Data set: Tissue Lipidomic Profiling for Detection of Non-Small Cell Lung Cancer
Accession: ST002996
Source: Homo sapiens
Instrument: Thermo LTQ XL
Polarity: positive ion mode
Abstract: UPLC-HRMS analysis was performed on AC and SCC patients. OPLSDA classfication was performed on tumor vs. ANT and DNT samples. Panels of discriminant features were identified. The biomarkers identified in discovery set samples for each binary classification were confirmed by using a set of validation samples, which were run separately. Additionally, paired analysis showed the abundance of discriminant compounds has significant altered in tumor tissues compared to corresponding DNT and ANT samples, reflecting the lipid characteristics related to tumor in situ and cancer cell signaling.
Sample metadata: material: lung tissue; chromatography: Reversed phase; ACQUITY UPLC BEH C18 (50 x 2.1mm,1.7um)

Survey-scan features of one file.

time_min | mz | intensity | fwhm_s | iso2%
11.23 | 831.6849 | 5.1e7 | 28 | 18
11.23 | 781.5844 | 4.4e7 | 24 | -
11.25 | 774.6497 | 3.3e7 | 22 | -
11.27 | 825.6774 | 1.1e7 | 22 | -
11.29 | 780.5810 | 8.4e7 | 26 | -
11.29 | 806.6734 | 5.3e6 | 19 | -
11.31 | 773.6444 | 6.4e7 | 25 | -
11.35 | 805.6695 | 9.8e6 | 34 | -
11.35 | 802.6227 | 8.4e6 | 21 | -
11.35 | 874.6580 | 5.8e6 | 21 | -
11.47 | 758.2129 | 1.3e7 | 19 | 56
11.49 | 748.6126 | 1.1e8 | 33 | 13
11.61 | 850.6580 | 3.0e7 | 26 | -
11.65 | 829.6696 | 2.7e7 | 38 | -
11.65 | 667.5197 | 1.3e7 | 42 | -
11.71 | 830.6731 | 1.4e7 | 37 | -
11.71 | 811.5959 | 9.2e6 | 31 | -
11.73 | 662.5639 | 1.1e8 | 24 | -
11.73 | 774.6254 | 5.4e7 | 31 | 14
11.73 | 824.6430 | 3.3e7 | 32 | -
11.73 | 688.5790 | 6.2e6 | 12 | -
11.75 | 341.3010 | 1.4e7 | 23 | -
11.79 | 782.5948 | 1.8e7 | 32 | -
11.79 | 645.5377 | 8.3e6 | 20 | -
11.81 | 876.6739 | 4.0e7 | 27 | -
11.81 | 664.5705 | 1.4e7 | 24 | -
11.86 | 783.5994 | 1.1e7 | 21 | -
11.88 | 668.5225 | 8.7e6 | 24 | -
11.88 | 803.6548 | 8.5e6 | 27 | -
11.88 | 878.6807 | 8.0e6 | 27 | -
11.92 | 612.5492 | 6.3e6 | 34 | -
11.94 | 338.3380 | 1.6e7 | 53 | -
11.94 | 804.6575 | 5.6e6 | 21 | -
11.98 | 806.5971 | 1.0e7 | 27 | -
12.06 | 826.6579 | 2.0e7 | 23 | 11
12.06 | 704.5512 | 1.4e7 | 26 | -
12.14 | 756.5816 | 9.1e6 | 24 | -
12.16 | 730.5668 | 1.1e8 | 24 | 13
12.16 | 800.6410 | 2.1e7 | 24 | -
12.28 | 384.3428 | 8.2e6 | 55 | -
12.30 | 1108.7593 | 5.4e6 | 21 | -
12.34 | 852.6742 | 1.6e7 | 17 | -
12.36 | 638.5651 | 1.0e7 | 33 | -
12.40 | 835.6556 | 9.7e6 | 18 | -
12.48 | 817.6859 | 5.5e6 | 30 | -
12.54 | 813.6741 | 1.0e9 | 59 | 16
12.57 | 813.5950 | 5.5e6 | 23 | -
12.57 | 813.7537 | 5.5e6 | 21 | -
12.59 | 817.6405 | 5.9e6 | 65 | -
12.61 | 124.9984 | 6.6e6 | 13 | -
12.73 | 972.7215 | 8.9e6 | 30 | -
12.77 | 790.6226 | 1.7e7 | 34 | -
12.83 | 791.6251 | 1.1e7 | 28 | -
12.85 | 787.6586 | 5.4e8 | 45 | -
12.88 | 594.5745 | 1.0e7 | 23 | -
12.88 | 733.5834 | 5.5e6 | 10 | -
12.94 | 839.6893 | 2.6e7 | 39 | -
12.94 | 576.5647 | 6.4e6 | 50 | -
12.98 | 628.5945 | 1.9e7 | 35 | -
12.98 | 809.6411 | 5.4e6 | 24 | -
13.00 | 835.6555 | 7.4e6 | 20 | -
13.02 | 649.4572 | 6.3e6 | 28 | -
13.04 | 646.6050 | 3.1e7 | 35 | -
13.08 | 647.4505 | 4.1e7 | 32 | -
13.11 | 816.6375 | 8.4e6 | 43 | -
13.13 | 620.5898 | 1.4e7 | 30 | -
13.15 | 840.6921 | 1.5e7 | 39 | -
13.19 | 647.6085 | 1.8e7 | 35 | -
13.22 | 602.5798 | 8.5e6 | 28 | -
13.28 | 621.5933 | 8.2e6 | 25 | -
13.28 | 748.6113 | 8.0e6 | 23 | -
13.30 | 842.6524 | 6.0e6 | 12 | -
13.34 | 629.5983 | 9.4e6 | 32 | -
13.34 | 782.5947 | 6.9e6 | 20 | -
13.34 | 799.6585 | 6.2e6 | 41 | -
13.36 | 810.6715 | 2.6e7 | 11 | -
13.36 | 800.6059 | 1.1e7 | 12 | -
13.36 | 792.6605 | 6.4e6 | 12 | -
13.38 | 762.5905 | 1.6e7 | 33 | -
13.38 | 774.5908 | 1.4e7 | 11 | -
13.38 | 338.3375 | 1.4e7 | 27 | -
13.38 | 787.5955 | 6.4e6 | 15 | -
13.38 | 902.6879 | 6.2e6 | 9 | -
13.39 | 816.6915 | 6.8e7 | 9 | -
13.39 | 784.6557 | 2.7e7 | 9 | 16
13.39 | 824.6058 | 8.8e6 | 10 | -
13.39 | 766.6448 | 7.4e6 | 9 | -
13.39 | 781.5839 | 5.2e6 | 20 | -
13.41 | 872.6255 | 9.3e6 | 17 | -
13.41 | 876.6724 | 9.3e6 | 13 | -
13.45 | 789.6663 | 1.0e8 | 52 | 12
13.45 | 846.6108 | 5.3e7 | 17 | 17
13.45 | 752.5491 | 7.6e6 | 41 | -
13.45 | 826.6568 | 6.4e6 | 8 | -
13.45 | 690.5942 | 6.4e6 | 10 | -
13.45 | 759.6278 | 6.1e6 | 53 | -
13.45 | 746.5945 | 5.2e6 | 37 | -
13.47 | 827.6895 | 7.6e7 | 12 | 14
13.51 | 801.6739 | 5.4e8 | 11 | 13
13.53 | 833.6990 | 2.6e7 | 13 | -
